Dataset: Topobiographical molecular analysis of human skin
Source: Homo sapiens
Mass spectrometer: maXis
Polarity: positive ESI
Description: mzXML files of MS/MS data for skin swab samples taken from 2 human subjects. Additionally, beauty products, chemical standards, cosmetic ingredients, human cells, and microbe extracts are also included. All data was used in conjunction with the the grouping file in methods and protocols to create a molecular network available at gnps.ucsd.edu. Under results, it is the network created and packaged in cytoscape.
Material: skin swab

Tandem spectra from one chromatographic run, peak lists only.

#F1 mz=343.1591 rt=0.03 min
105.033 (47)
163.074 (100)
164.078 (11)

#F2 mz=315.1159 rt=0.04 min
105.033 (25)
106.035 (4)
134.998 (4)
143.104 (4)
149.059 (100)
150.061 (11)
179.005 (4)
294.021 (5)

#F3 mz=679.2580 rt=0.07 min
135.003 (5)
181.083 (4)
254.968 (5)
292.959 (4)
311.058 (5)
337.104 (74)
338.107 (18)
339.107 (10)
363.986 (5)
365.068 (5)
365.135 (100)
366.139 (40)
510.508 (7)
583.436 (6)

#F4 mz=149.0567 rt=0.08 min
105.033 (18)
106.039 (11)
109.060 (5)
110.005 (6)
118.005 (6)
124.034 (6)
128.025 (5)
130.966 (5)
132.000 (8)
146.018 (7)
146.998 (6)
149.060 (100)

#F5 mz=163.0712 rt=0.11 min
103.052 (9)
105.034 (100)
107.085 (8)
121.966 (9)
122.058 (9)
132.060 (12)
139.982 (15)
145.021 (9)

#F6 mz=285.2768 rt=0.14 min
97.065 (8)
133.088 (8)
149.058 (9)
176.080 (8)
197.052 (8)
220.929 (8)
241.030 (8)
245.047 (8)
257.067 (8)
267.160 (8)
269.049 (8)
283.133 (11)
283.260 (10)
285.277 (100)

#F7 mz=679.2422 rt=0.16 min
336.298 (5)
337.103 (60)
338.104 (13)
365.136 (100)
366.134 (13)
436.039 (5)

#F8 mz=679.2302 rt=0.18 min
337.106 (56)
338.108 (18)
365.134 (100)
366.138 (23)
367.139 (6)
368.068 (5)
606.043 (4)

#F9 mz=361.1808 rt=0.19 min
105.033 (32)
163.074 (100)
164.078 (32)
165.944 (8)
189.986 (8)
208.084 (8)
240.068 (7)
287.054 (8)
315.079 (9)
327.879 (8)
339.130 (8)
341.238 (7)
343.210 (11)
359.233 (8)

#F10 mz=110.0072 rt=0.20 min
91.053 (14)
93.042 (15)
98.013 (16)
99.011 (13)
101.007 (16)
102.037 (15)
110.008 (100)

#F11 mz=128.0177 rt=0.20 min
99.001 (5)
100.039 (6)
108.021 (6)
109.899 (5)
110.008 (100)
110.973 (17)
111.010 (20)
111.092 (5)
111.982 (5)
112.007 (16)
115.025 (5)
125.983 (5)
128.019 (63)

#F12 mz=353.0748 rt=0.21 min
151.099 (8)
162.994 (9)
175.985 (8)
202.999 (8)
207.067 (7)
212.063 (7)
213.014 (7)
215.952 (11)
222.994 (7)
294.015 (7)
312.986 (8)
316.050 (8)
338.950 (10)
353.078 (100)

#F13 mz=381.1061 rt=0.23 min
200.039 (4)
203.052 (100)
204.055 (5)
381.104 (15)

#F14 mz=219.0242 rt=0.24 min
104.108 (2)
115.091 (3)
119.019 (2)
144.960 (3)
144.992 (4)
158.033 (3)
170.033 (3)
191.042 (6)
197.038 (2)
198.991 (2)
200.042 (14)
201.049 (5)
203.053 (4)
219.025 (100)

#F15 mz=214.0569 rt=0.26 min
116.071 (5)
122.076 (5)
152.033 (11)
155.023 (5)
156.027 (5)
163.983 (6)
175.037 (5)
183.045 (5)
184.051 (5)
192.056 (5)
193.059 (5)
201.063 (6)
202.064 (5)
214.059 (100)

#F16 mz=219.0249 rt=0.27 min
119.015 (4)
130.052 (4)
131.048 (5)
132.106 (6)
145.055 (4)
170.031 (4)
175.046 (5)
185.040 (4)
194.995 (4)
200.041 (4)
202.074 (5)
203.048 (4)
217.131 (7)
219.025 (100)

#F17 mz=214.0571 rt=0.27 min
110.073 (12)
118.022 (6)
152.029 (13)
153.039 (5)
159.036 (6)
162.029 (6)
170.036 (6)
173.038 (6)
183.052 (6)
192.054 (6)
205.058 (6)
212.095 (6)
212.131 (6)
214.058 (100)

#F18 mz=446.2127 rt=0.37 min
105.032 (7)
106.047 (23)
113.070 (11)
132.101 (100)
133.062 (8)
133.106 (11)
134.043 (10)
149.062 (20)
163.074 (13)
262.102 (7)
343.150 (14)
354.086 (8)
437.518 (9)
440.655 (7)

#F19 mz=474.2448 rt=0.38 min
105.032 (6)
130.051 (5)
132.101 (100)
133.104 (14)
163.074 (38)
164.077 (7)

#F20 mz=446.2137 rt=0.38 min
105.033 (6)
112.087 (6)
132.101 (100)
133.103 (13)
149.056 (34)
159.071 (6)
175.002 (6)
182.079 (14)
214.094 (6)
222.012 (6)
267.086 (9)
277.140 (7)
308.217 (7)
380.044 (7)

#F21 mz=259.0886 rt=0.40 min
86.892 (4)
105.033 (5)
113.054 (4)
130.049 (100)
131.047 (4)
132.101 (90)
133.106 (4)
148.058 (4)
167.070 (6)
175.032 (5)
216.036 (6)
240.105 (4)
257.249 (24)
259.092 (6)

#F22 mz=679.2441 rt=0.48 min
197.063 (6)
201.008 (5)
227.044 (6)
317.050 (6)
337.104 (66)
339.113 (11)
349.053 (6)
365.135 (100)
366.136 (20)
388.670 (6)
396.125 (6)
439.021 (6)
451.083 (6)
587.240 (7)

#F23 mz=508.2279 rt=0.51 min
98.070 (8)
103.053 (13)
120.081 (84)
149.931 (11)
163.075 (34)
166.086 (100)
167.087 (15)
265.079 (9)
337.102 (11)
338.108 (11)
343.143 (15)
357.044 (10)
365.127 (13)
366.105 (8)

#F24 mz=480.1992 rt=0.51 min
103.056 (11)
120.079 (100)
121.084 (11)
139.049 (7)
146.059 (7)
149.057 (14)
166.087 (72)
168.091 (9)
233.144 (7)
239.092 (7)
312.845 (7)
337.120 (6)
385.119 (7)
466.137 (7)

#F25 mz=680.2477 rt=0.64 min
337.103 (61)
338.107 (26)
365.135 (100)
366.138 (26)
367.142 (6)

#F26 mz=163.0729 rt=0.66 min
103.052 (26)
105.033 (41)
106.038 (13)
115.072 (7)
119.050 (8)
120.080 (89)
122.095 (7)
127.075 (11)
128.043 (7)
131.048 (13)
141.026 (8)
149.057 (7)
161.084 (8)
163.075 (100)

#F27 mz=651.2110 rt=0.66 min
149.061 (7)
203.033 (7)
304.969 (5)
313.095 (6)
322.044 (6)
337.105 (100)
338.069 (6)
338.105 (33)
339.106 (13)
353.025 (6)
366.155 (11)
545.024 (6)
607.061 (6)
625.287 (6)

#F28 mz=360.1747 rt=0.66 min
105.034 (26)
106.036 (6)
163.074 (100)
164.078 (15)

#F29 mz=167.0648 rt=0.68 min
103.054 (17)
104.060 (6)
107.050 (5)
120.080 (100)
121.084 (8)
123.043 (5)
150.065 (5)
167.067 (24)

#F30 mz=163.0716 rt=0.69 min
105.034 (57)
107.068 (6)
109.065 (5)
111.982 (5)
117.056 (13)
120.080 (27)
127.074 (18)
128.079 (10)
131.070 (6)
135.063 (5)
139.981 (9)
144.112 (5)
145.082 (9)
163.075 (100)

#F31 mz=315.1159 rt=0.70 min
105.033 (26)
106.037 (5)
140.998 (5)
145.042 (5)
149.059 (100)
150.065 (18)
157.084 (5)
160.990 (5)
188.979 (6)
201.041 (5)
231.009 (5)
245.003 (5)
281.136 (5)
281.160 (5)

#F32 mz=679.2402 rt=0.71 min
164.087 (7)
197.077 (5)
311.107 (5)
337.102 (64)
338.111 (15)
339.115 (6)
365.136 (100)
365.193 (7)
366.137 (31)
367.139 (12)
392.245 (6)
463.137 (6)
523.122 (5)
640.073 (7)

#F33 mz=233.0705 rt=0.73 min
95.055 (48)
132.108 (58)
143.069 (50)
143.993 (54)
160.993 (58)
168.071 (48)
178.999 (52)
190.957 (77)
191.070 (54)
195.112 (54)
197.015 (62)
215.085 (50)
217.078 (50)
231.076 (100)

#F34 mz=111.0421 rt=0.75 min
91.053 (5)
93.031 (5)
93.045 (5)
95.050 (6)
109.067 (6)
111.043 (100)

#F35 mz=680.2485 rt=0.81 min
201.038 (5)
214.086 (4)
321.124 (4)
337.103 (50)
338.104 (13)
339.115 (4)
365.133 (100)
366.139 (25)
367.135 (4)
399.087 (5)
541.002 (5)

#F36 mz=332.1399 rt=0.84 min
105.034 (21)
149.059 (100)
150.063 (11)
226.960 (4)

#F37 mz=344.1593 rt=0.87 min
105.033 (44)
106.036 (14)
152.142 (4)
163.074 (100)
164.078 (27)
176.100 (4)
181.053 (5)
209.054 (5)
238.091 (5)
243.971 (4)
244.021 (6)
255.101 (4)
274.120 (4)
292.190 (6)

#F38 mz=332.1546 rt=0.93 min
105.032 (20)
106.038 (5)
106.073 (5)
113.096 (5)
119.059 (5)
149.059 (100)
150.064 (22)
158.086 (5)
167.068 (5)
171.067 (6)
199.096 (5)
293.071 (5)
295.192 (6)
323.090 (5)

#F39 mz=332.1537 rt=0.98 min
105.033 (42)
107.053 (5)
125.061 (5)
149.059 (100)
149.084 (5)
150.063 (14)
157.080 (7)
203.059 (5)
221.000 (6)
252.968 (5)
253.120 (5)
271.933 (5)
273.140 (5)
313.095 (5)

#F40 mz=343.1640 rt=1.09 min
98.035 (5)
105.033 (35)
106.033 (9)
159.031 (4)
163.074 (100)
164.076 (21)
213.110 (4)

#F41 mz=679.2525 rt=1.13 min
169.930 (6)
261.993 (7)
292.850 (5)
335.184 (6)
335.209 (6)
336.988 (5)
337.105 (64)
338.106 (8)
339.106 (6)
365.134 (100)
365.197 (7)
366.135 (22)
379.119 (6)
525.581 (6)

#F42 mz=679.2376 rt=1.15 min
204.097 (9)
237.096 (6)
335.188 (6)
337.103 (74)
338.108 (27)
339.119 (8)
353.096 (8)
365.136 (100)
366.141 (28)
367.139 (11)
405.043 (8)
491.909 (10)
508.592 (6)
617.906 (7)

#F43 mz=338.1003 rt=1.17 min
118.062 (42)
124.021 (31)
188.069 (100)
189.068 (44)
190.077 (33)
205.097 (82)
206.087 (31)
221.012 (32)
250.149 (31)
258.082 (31)
264.040 (33)
283.037 (32)
311.044 (31)
319.168 (46)

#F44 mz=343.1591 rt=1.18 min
100.990 (6)
105.032 (56)
106.036 (11)
119.070 (7)
163.075 (100)
164.076 (34)
167.033 (7)
181.045 (7)
183.092 (6)
187.073 (6)
242.019 (6)
261.125 (6)
280.923 (6)
317.100 (7)

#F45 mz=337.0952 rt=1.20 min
113.060 (21)
117.058 (20)
118.064 (33)
119.067 (22)
153.088 (19)
188.069 (100)
205.097 (44)
206.095 (20)
221.054 (18)
257.249 (20)
262.009 (20)
284.074 (23)
294.025 (21)
335.181 (18)

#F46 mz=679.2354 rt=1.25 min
146.059 (5)
264.978 (5)
268.915 (4)
271.042 (5)
337.104 (50)
338.110 (17)
363.224 (4)
365.136 (100)
365.224 (5)
365.285 (4)
366.137 (35)
369.121 (6)
439.055 (5)
563.927 (4)

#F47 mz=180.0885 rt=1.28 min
97.968 (66)
126.100 (22)
127.052 (22)
139.036 (30)
139.966 (22)
141.956 (31)
143.105 (100)
144.109 (21)
155.045 (26)
161.065 (29)
167.086 (26)
168.061 (26)
171.085 (79)
180.089 (29)

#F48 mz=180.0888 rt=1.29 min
91.031 (23)
91.053 (20)
123.011 (21)
141.957 (36)
143.105 (73)
144.110 (20)
157.014 (23)
165.080 (21)
168.074 (20)
171.083 (60)
171.207 (22)
173.049 (20)
177.972 (30)
180.090 (100)

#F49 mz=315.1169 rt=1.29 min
105.033 (27)
106.040 (6)
135.005 (5)
148.937 (5)
149.059 (100)
150.062 (11)
157.083 (18)
183.097 (8)
195.212 (4)
198.907 (4)
209.190 (4)
215.021 (4)
265.139 (4)
298.189 (5)

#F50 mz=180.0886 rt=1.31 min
125.093 (50)
125.966 (22)
127.010 (19)
137.967 (22)
139.961 (19)
142.088 (21)
143.106 (100)
146.021 (23)
155.030 (24)
158.070 (21)
163.078 (22)
169.058 (23)
171.084 (76)
180.092 (58)

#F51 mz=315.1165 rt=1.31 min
95.059 (7)
105.033 (38)
106.039 (9)
149.059 (100)
150.060 (10)
150.982 (6)
157.081 (14)
181.088 (7)
183.102 (6)
183.978 (7)
246.137 (7)
250.127 (7)
283.154 (7)
298.075 (6)

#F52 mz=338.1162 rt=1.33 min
115.049 (35)
125.097 (37)
170.083 (31)
179.066 (49)
180.090 (100)
181.085 (37)
183.099 (96)
206.093 (93)
209.028 (31)
211.025 (33)
212.084 (33)
248.086 (36)
257.096 (59)
260.143 (35)

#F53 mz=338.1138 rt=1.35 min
127.003 (34)
144.062 (39)
164.075 (36)
180.090 (100)
189.045 (31)
199.112 (32)
206.092 (70)
207.093 (45)
220.044 (34)
223.050 (38)
230.061 (36)
232.108 (31)
257.093 (32)
321.116 (35)

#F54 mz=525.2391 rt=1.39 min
98.958 (7)
143.105 (6)
160.990 (7)
202.957 (5)
213.110 (7)
291.019 (6)
315.160 (6)
337.105 (8)
365.136 (100)
366.138 (35)
367.103 (7)
418.956 (7)
445.166 (6)
470.117 (10)

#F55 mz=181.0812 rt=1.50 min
95.048 (12)
97.966 (25)
100.033 (14)
123.084 (13)
125.021 (14)
133.028 (12)
135.078 (13)
136.892 (13)
137.176 (12)
141.091 (21)
145.035 (14)
165.087 (24)
179.072 (20)
181.083 (100)

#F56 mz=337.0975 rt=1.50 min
115.052 (22)
120.910 (21)
167.032 (22)
167.109 (29)
179.087 (22)
181.081 (100)
183.096 (23)
221.074 (22)
229.064 (24)
247.046 (22)
259.130 (27)
286.105 (24)
335.107 (26)
335.213 (31)

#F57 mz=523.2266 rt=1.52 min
193.057 (5)
261.051 (5)
311.138 (5)
337.106 (14)
357.044 (6)
365.134 (100)
366.139 (38)
367.143 (5)
400.068 (5)
403.040 (5)
507.194 (6)
514.708 (6)
516.306 (5)

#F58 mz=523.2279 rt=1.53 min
111.040 (5)
175.029 (5)
283.147 (6)
337.100 (19)
338.117 (9)
343.892 (6)
344.028 (6)
359.065 (5)
365.135 (100)
366.140 (28)
407.098 (11)
409.211 (5)
507.517 (5)
516.491 (7)

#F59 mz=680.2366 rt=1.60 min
106.038 (6)
162.984 (6)
245.938 (6)
286.957 (6)
337.104 (56)
338.106 (31)
362.066 (6)
365.053 (6)
365.135 (100)
366.140 (15)
459.359 (6)
515.624 (7)
533.092 (6)
538.089 (6)

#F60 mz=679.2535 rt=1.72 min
219.048 (6)
243.090 (5)
269.026 (5)
280.144 (5)
337.104 (85)
338.107 (16)
338.175 (7)
339.102 (10)
365.134 (100)
366.137 (23)
367.140 (9)
435.056 (5)
545.613 (6)
667.256 (6)

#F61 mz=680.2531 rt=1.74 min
164.052 (6)
243.103 (7)
267.938 (6)
271.114 (7)
293.020 (6)
337.103 (80)
338.102 (22)
365.136 (100)
365.292 (6)
366.136 (38)
367.149 (7)
436.953 (6)
523.123 (6)
570.110 (6)

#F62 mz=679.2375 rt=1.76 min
132.989 (7)
215.024 (7)
336.047 (8)
337.100 (62)
338.106 (17)
365.134 (100)
366.138 (17)
366.186 (7)
367.142 (18)
377.097 (7)
474.104 (8)
505.454 (8)
603.511 (7)
675.582 (8)

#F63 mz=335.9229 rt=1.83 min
105.035 (40)
110.070 (100)
129.099 (73)
134.044 (40)
141.088 (35)
149.057 (57)
181.080 (34)
194.086 (42)
209.138 (36)
232.084 (32)
246.060 (35)
317.267 (35)
331.670 (92)
331.927 (34)

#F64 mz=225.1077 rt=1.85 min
105.032 (13)
121.067 (10)
121.102 (9)
143.085 (10)
149.062 (11)
151.070 (14)
151.113 (9)
163.081 (13)
188.048 (10)
191.069 (13)
209.152 (18)
212.130 (9)
223.092 (29)
225.107 (100)

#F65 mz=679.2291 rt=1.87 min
163.075 (7)
215.024 (6)
259.079 (7)
294.915 (6)
312.153 (6)
337.103 (57)
338.106 (11)
340.097 (7)
365.135 (100)
366.138 (38)
367.142 (10)
519.709 (7)
574.004 (7)
675.287 (7)

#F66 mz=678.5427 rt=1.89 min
337.104 (52)
338.108 (11)
365.135 (100)
366.139 (24)
480.886 (4)

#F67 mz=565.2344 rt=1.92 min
147.080 (6)
155.067 (6)
215.059 (6)
225.108 (14)
249.116 (6)
255.028 (8)
312.153 (9)
337.102 (9)
365.134 (100)
366.141 (25)
396.074 (6)
505.941 (6)
552.240 (7)
555.920 (7)

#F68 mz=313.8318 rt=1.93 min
105.034 (14)
123.115 (4)
129.101 (7)
149.059 (100)
150.062 (11)
183.099 (4)
199.096 (8)
227.098 (4)
263.143 (6)
266.089 (5)
294.834 (4)
295.120 (4)
308.165 (4)
313.831 (4)

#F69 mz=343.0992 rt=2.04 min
105.033 (57)
106.035 (9)
125.021 (8)
163.074 (100)
164.077 (12)
181.048 (48)
182.052 (9)
183.057 (7)
193.046 (11)
199.058 (12)
249.085 (6)
323.185 (6)
329.170 (6)
343.102 (6)

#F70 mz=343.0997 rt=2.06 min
105.034 (65)
106.038 (9)
108.027 (7)
144.107 (6)
163.075 (100)
164.075 (10)
165.052 (7)
171.099 (14)
181.049 (28)
182.056 (9)
193.050 (17)
199.052 (9)
258.027 (7)
303.080 (7)

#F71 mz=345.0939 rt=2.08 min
105.033 (40)
107.037 (6)
123.045 (12)
163.074 (100)
164.075 (9)
165.053 (19)
171.100 (12)
186.071 (7)
193.049 (27)
215.069 (10)
254.165 (6)
299.091 (8)
317.104 (10)
327.083 (6)

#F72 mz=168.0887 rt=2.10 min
96.090 (5)
103.038 (6)
117.088 (16)
121.051 (9)
123.044 (12)
131.105 (26)
132.111 (9)
141.055 (6)
141.086 (8)
149.116 (92)
150.118 (16)
151.122 (7)
166.054 (5)
168.089 (100)

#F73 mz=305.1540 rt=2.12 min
94.041 (8)
122.035 (10)
137.059 (100)
138.062 (10)
213.093 (5)
241.083 (7)
273.111 (8)
305.156 (91)

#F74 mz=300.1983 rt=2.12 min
94.042 (5)
122.035 (11)
133.088 (6)
137.059 (100)
151.068 (6)
153.071 (7)
177.112 (8)
181.063 (4)
241.084 (5)
257.244 (6)
273.108 (4)
283.174 (16)

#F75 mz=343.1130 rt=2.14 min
99.043 (7)
105.033 (60)
123.043 (15)
137.057 (11)
163.075 (100)
164.078 (22)
165.054 (11)
193.046 (21)
193.087 (7)
211.066 (8)
273.117 (7)
273.156 (7)
296.108 (8)
343.109 (16)

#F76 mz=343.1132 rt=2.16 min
105.033 (34)
125.021 (5)
139.043 (8)
140.044 (4)
153.056 (5)
163.074 (100)
164.076 (21)
171.098 (7)
172.127 (5)
181.047 (22)
185.082 (18)
202.048 (5)
207.070 (5)
341.130 (5)

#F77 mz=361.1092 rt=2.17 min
105.033 (49)
123.007 (14)
125.059 (11)
153.054 (10)
155.073 (13)
163.074 (100)
164.078 (18)
181.050 (99)
182.052 (12)
185.078 (24)
199.057 (10)
208.093 (19)
325.089 (36)
343.097 (23)

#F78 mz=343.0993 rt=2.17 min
105.033 (49)
106.038 (13)
138.032 (7)
139.043 (8)
158.095 (7)
163.074 (100)
164.077 (20)
181.048 (16)
183.073 (9)
185.082 (21)
201.121 (13)
212.060 (7)
277.078 (9)
341.185 (8)

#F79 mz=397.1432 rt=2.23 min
123.042 (14)
167.069 (51)
209.079 (100)
210.077 (21)
211.172 (9)
213.114 (13)
239.065 (9)
274.058 (9)
313.102 (14)
322.137 (9)
329.095 (9)
337.103 (14)
345.126 (13)
397.140 (42)

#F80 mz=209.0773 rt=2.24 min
105.033 (8)
113.064 (7)
117.030 (7)
135.045 (9)
149.057 (9)
151.076 (7)
163.037 (18)
176.051 (7)
178.061 (20)
179.040 (6)
181.086 (10)
191.109 (9)
194.058 (22)
209.078 (100)

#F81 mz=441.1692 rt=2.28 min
107.043 (6)
135.047 (6)
177.084 (6)
209.075 (6)
283.120 (6)
295.144 (6)
301.221 (7)
327.102 (6)
327.195 (11)
358.409 (7)
359.155 (7)
365.186 (6)
394.059 (6)
441.173 (100)

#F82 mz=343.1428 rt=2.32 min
105.033 (59)
106.035 (8)
123.042 (7)
146.102 (7)
163.007 (7)
163.075 (100)
181.048 (9)
185.037 (7)
189.099 (7)
223.107 (7)
307.185 (7)
327.195 (8)
341.143 (9)
341.186 (10)

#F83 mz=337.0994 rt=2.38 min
151.070 (3)
153.052 (12)
202.114 (3)
207.116 (3)
220.115 (3)
227.074 (4)
236.114 (3)
243.103 (3)
249.122 (3)
251.031 (4)
263.082 (3)
275.069 (3)
318.078 (3)
337.103 (100)

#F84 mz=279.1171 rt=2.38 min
109.061 (6)
120.080 (19)
121.083 (9)
123.115 (8)
166.057 (7)
177.066 (7)
188.067 (7)
206.078 (7)
209.072 (10)
225.149 (11)
230.985 (7)
261.035 (7)
277.103 (8)
279.119 (100)

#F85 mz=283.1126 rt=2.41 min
99.043 (6)
116.108 (6)
118.046 (5)
153.132 (6)
163.068 (5)
167.068 (5)
179.069 (5)
211.093 (6)
219.095 (5)
249.154 (5)
263.124 (6)
265.138 (6)
281.135 (35)
283.114 (100)

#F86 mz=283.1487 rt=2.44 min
107.085 (3)
119.094 (2)
200.044 (2)
208.068 (2)
209.114 (3)
219.103 (4)
223.136 (4)
229.125 (4)
247.135 (4)
265.140 (14)
266.145 (3)
267.159 (4)
281.136 (22)
283.151 (100)

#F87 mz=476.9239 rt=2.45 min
143.116 (32)
151.039 (17)
171.111 (20)
186.122 (19)
187.123 (16)
193.062 (11)
228.135 (12)
233.076 (21)
245.077 (18)
246.078 (11)
248.160 (11)
263.087 (13)
471.263 (12)
476.928 (100)

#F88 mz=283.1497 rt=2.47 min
147.048 (4)
193.085 (5)
217.125 (5)
224.109 (4)
227.074 (11)
247.138 (5)
251.089 (7)
259.076 (5)
260.086 (7)
265.141 (12)
266.148 (6)
281.091 (6)
281.137 (21)
283.150 (100)

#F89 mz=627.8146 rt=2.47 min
110.071 (15)
265.140 (11)
266.143 (14)
283.150 (92)
284.152 (37)
322.126 (12)
338.108 (12)
352.159 (12)
365.138 (27)
366.144 (18)
367.168 (12)
369.185 (17)
467.185 (23)
627.817 (100)

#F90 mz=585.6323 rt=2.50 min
129.100 (9)
159.110 (7)
186.119 (12)
199.065 (10)
217.082 (10)
268.141 (7)
268.161 (6)
283.151 (12)
337.099 (9)
338.116 (6)
341.187 (7)
343.195 (11)
365.130 (6)
585.634 (100)

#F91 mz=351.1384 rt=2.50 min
107.052 (5)
108.089 (5)
125.059 (5)
126.940 (4)
151.102 (5)
152.103 (5)
178.951 (4)
187.060 (5)
201.046 (5)
243.096 (5)
273.144 (5)
285.110 (6)
322.183 (5)
351.141 (100)
